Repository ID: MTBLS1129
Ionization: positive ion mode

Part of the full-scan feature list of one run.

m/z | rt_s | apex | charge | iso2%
301.697 | 128 | 5.7e3 | - | -
252.071 | 128 | 2.9e4 | - | -
327.161 | 128 | 1.2e4 | 2 | -
300.689 | 128 | 1.1e4 | - | -
406.200 | 129 | 2.3e4 | - | -
283.785 | 129 | 7.9e3 | - | -
247.128 | 129 | 3.9e4 | - | -
450.261 | 129 | 2.6e4 | 2 | -
345.249 | 129 | 1.4e4 | 1 | -
461.251 | 129 | 1.1e4 | 2 | -
201.122 | 129 | 9.3e3 | - | -
495.057 | 129 | 8.6e3 | - | -
515.355 | 129 | 7.9e3 | 1 | -
425.176 | 129 | 7.3e3 | 2 | -
456.244 | 129 | 6.9e3 | - | -
229.118 | 129 | 6.5e3 | - | -
279.092 | 129 | 6.4e3 | 1 | -
494.857 | 129 | 6.0e3 | - | -
416.286 | 130 | 9.2e3 | - | -
263.154 | 130 | 7.7e3 | 2 | -
232.154 | 130 | 5.1e4 | - | -
390.203 | 131 | 1.6e4 | 3 | -
243.133 | 131 | 7.7e3 | - | -
236.070 | 131 | 5.9e3 | - | -
408.885 | 131 | 4.2e4 | 3 | -
612.820 | 131 | 9.9e3 | 2 | -
302.411 | 131 | 8.2e3 | - | -
139.018 | 131 | 7.7e3 | - | -
421.531 | 131 | 7.3e3 | 3 | -
490.786 | 131 | 6.1e3 | 2 | -
489.265 | 131 | 6.1e3 | 2 | -
345.197 | 132 | 8.5e3 | 1 | -
264.168 | 132 | 6.5e3 | - | -
407.967 | 132 | 6.0e3 | 2 | -
410.724 | 132 | 5.9e3 | - | -
343.126 | 132 | 5.7e3 | - | -
207.110 | 132 | 2.3e4 | 1 | -
543.621 | 132 | 1.5e4 | 3 | -
389.237 | 132 | 6.8e3 | - | -
185.126 | 132 | 6.0e3 | - | -
384.555 | 132 | 6.8e3 | 3 | -
384.723 | 132 | 5.9e3 | 2 | -
432.700 | 133 | 8.4e3 | 2 | -
433.562 | 133 | 8.4e3 | 3 | -
297.170 | 133 | 2.6e4 | 2 | -
482.758 | 133 | 1.7e4 | 2 | -
334.162 | 133 | 1.5e4 | - | -
403.895 | 133 | 7.3e3 | - | -
273.951 | 133 | 6.2e3 | - | -
228.100 | 133 | 1.8e4 | 2 | -
417.453 | 133 | 1.3e4 | - | -
237.106 | 133 | 6.0e3 | - | -
236.073 | 133 | 5.6e3 | - | -
439.225 | 134 | 1.2e4 | - | -
729.412 | 134 | 6.6e3 | - | -
517.262 | 134 | 1.3e4 | - | -
554.300 | 134 | 1.0e4 | 3 | -
302.685 | 134 | 1.0e4 | - | -
384.184 | 134 | 1.0e4 | 2 | -
585.291 | 134 | 5.7e3 | - | -
302.195 | 134 | 3.2e4 | - | -
391.191 | 134 | 1.4e4 | 2 | -
554.629 | 134 | 8.4e3 | - | -
394.717 | 134 | 7.4e3 | - | -
578.303 | 135 | 1.1e4 | - | -
424.696 | 135 | 1.7e4 | 2 | -
427.214 | 135 | 7.2e3 | - | -
185.023 | 135 | 5.8e3 | - | -
521.284 | 135 | 1.0e4 | - | -
380.207 | 135 | 9.3e3 | 2 | -
391.227 | 136 | 1.1e4 | 3 | -
229.155 | 136 | 1.9e4 | - | -
545.284 | 136 | 8.7e3 | 1 | -
428.260 | 136 | 9.2e3 | - | -
748.394 | 136 | 5.6e3 | 1 | -
449.730 | 137 | 6.8e3 | 2 | -
462.226 | 137 | 6.0e3 | - | -
255.945 | 137 | 9.5e3 | - | -
383.560 | 137 | 8.0e3 | 3 | -
475.749 | 137 | 6.1e3 | - | -
500.922 | 137 | 1.9e4 | 3 | -
560.774 | 137 | 9.2e3 | 2 | -
543.953 | 137 | 6.2e3 | - | -
142.976 | 138 | 2.2e4 | - | -
464.269 | 138 | 7.9e3 | 1 | -
582.754 | 138 | 6.1e3 | - | -
298.096 | 138 | 2.9e4 | 1 | -
239.149 | 138 | 8.9e3 | - | -
503.618 | 138 | 6.6e3 | - | -
382.207 | 138 | 5.8e3 | 2 | -
136.062 | 138 | 1.0e4 | - | -
439.224 | 138 | 7.6e3 | 2 | -
375.187 | 138 | 1.6e4 | - | -
544.057 | 138 | 8.8e3 | 2 | -
571.060 | 138 | 8.6e3 | 2 | -
571.309 | 138 | 8.1e3 | - | -
568.744 | 139 | 8.1e3 | 2 | -
570.807 | 139 | 6.4e3 | 1 | -
551.560 | 139 | 1.1e4 | - | -
557.753 | 139 | 9.4e3 | 2 | -
551.311 | 139 | 9.3e3 | 2 | -
589.300 | 139 | 8.3e3 | 2 | -
334.141 | 139 | 7.5e3 | - | -
229.155 | 140 | 2.4e4 | - | -
348.176 | 140 | 7.2e3 | - | -
485.357 | 140 | 4.4e4 | 1 | -
243.184 | 140 | 2.1e4 | - | -
346.219 | 140 | 1.2e4 | - | -
243.682 | 140 | 6.1e3 | - | -
159.092 | 140 | 5.0e4 | - | -
143.073 | 140 | 4.7e4 | - | -
188.318 | 140 | 4.7e4 | - | -
117.057 | 140 | 4.2e4 | - | -
132.081 | 140 | 3.9e4 | 1 | -
115.054 | 140 | 3.7e4 | - | -
227.078 | 140 | 2.7e4 | 1 | -
289.049 | 140 | 2.5e4 | 1 | -
142.065 | 140 | 2.5e4 | - | -
130.064 | 140 | 2.1e4 | 1 | -
470.331 | 140 | 1.4e4 | 1 | -
244.165 | 140 | 1.4e4 | - | -
235.671 | 140 | 1.3e4 | - | -
243.044 | 140 | 1.3e4 | - | -
306.039 | 140 | 1.1e4 | - | -
160.076 | 140 | 1.1e4 | - | -
664.972 | 140 | 1.1e4 | 3 | -
91.054 | 140 | 6.5e3 | - | -
499.231 | 140 | 6.3e3 | - | -
586.291 | 140 | 5.8e3 | 2 | -
622.328 | 141 | 9.3e3 | 2 | -
435.236 | 141 | 9.0e3 | - | -
622.075 | 141 | 8.1e3 | 2 | -
199.188 | 141 | 6.3e3 | - | -
389.206 | 141 | 5.7e3 | - | -
416.250 | 141 | 3.2e4 | 2 | -
366.185 | 141 | 9.8e3 | - | -
590.313 | 141 | 9.2e3 | 2 | -
466.229 | 142 | 7.7e3 | - | -
422.148 | 142 | 6.9e3 | 2 | -
386.630 | 142 | 6.3e4 | 2 | -
378.641 | 142 | 9.8e3 | 2 | -
367.655 | 142 | 8.8e3 | 2 | -
405.598 | 143 | 9.8e3 | - | -
441.330 | 143 | 8.8e3 | - | -
281.113 | 143 | 1.4e4 | - | -
577.261 | 143 | 7.6e3 | - | -
221.169 | 143 | 6.3e3 | - | -
682.043 | 143 | 1.0e4 | 3 | -
380.134 | 143 | 6.9e3 | - | -
718.043 | 143 | 5.8e3 | 3 | -
534.622 | 143 | 8.8e3 | - | -
358.208 | 143 | 8.8e3 | - | -
143.996 | 144 | 5.2e4 | - | -
437.261 | 144 | 3.3e4 | 2 | -
310.201 | 144 | 1.2e4 | 3 | -
692.043 | 144 | 9.5e3 | 3 | -
521.288 | 144 | 1.5e4 | 2 | -
341.858 | 144 | 7.3e3 | 3 | -
276.181 | 144 | 7.0e3 | - | -
464.791 | 144 | 6.1e3 | - | -
448.746 | 145 | 7.7e3 | - | -
261.143 | 145 | 4.5e4 | - | -
329.693 | 145 | 1.3e4 | 2 | -
362.191 | 145 | 1.2e4 | - | -
390.184 | 145 | 8.2e3 | - | -
442.557 | 145 | 7.8e3 | - | -
718.305 | 146 | 2.4e4 | 1 | -
339.162 | 146 | 2.2e4 | 1 | -
378.631 | 146 | 1.8e4 | 2 | -
288.169 | 146 | 1.0e4 | 2 | -
293.697 | 146 | 9.2e3 | - | -
271.158 | 146 | 7.7e3 | 3 | -
416.288 | 146 | 7.5e3 | - | -
549.751 | 146 | 5.9e3 | 2 | -
305.156 | 146 | 5.4e4 | 1 | 4
533.866 | 146 | 1.7e4 | - | -
283.175 | 146 | 1.6e4 | - | -
667.078 | 146 | 1.4e4 | - | -
534.065 | 146 | 1.2e4 | - | -
666.827 | 146 | 1.2e4 | 2 | -
533.666 | 146 | 1.1e4 | - | -
475.917 | 146 | 1.1e4 | 3 | -
534.272 | 147 | 6.8e3 | - | -
155.154 | 147 | 7.6e3 | - | -
361.678 | 147 | 9.6e3 | - | -
651.806 | 148 | 5.8e3 | 2 | -
435.209 | 148 | 5.7e3 | - | -
458.580 | 149 | 2.1e4 | 3 | -
301.118 | 149 | 6.3e3 | - | -
430.885 | 149 | 1.9e4 | 3 | -
687.322 | 149 | 8.0e3 | 2 | -
279.092 | 149 | 7.4e3 | - | -
645.822 | 149 | 5.6e3 | 2 | -
333.878 | 149 | 1.7e4 | 3 | -
500.312 | 149 | 1.0e4 | 2 | -
415.257 | 149 | 7.4e3 | - | -
128.019 | 149 | 1.4e4 | - | -
424.895 | 149 | 1.2e4 | 3 | -
507.594 | 150 | 6.6e3 | 3 | -
520.242 | 150 | 3.4e4 | 3 | -
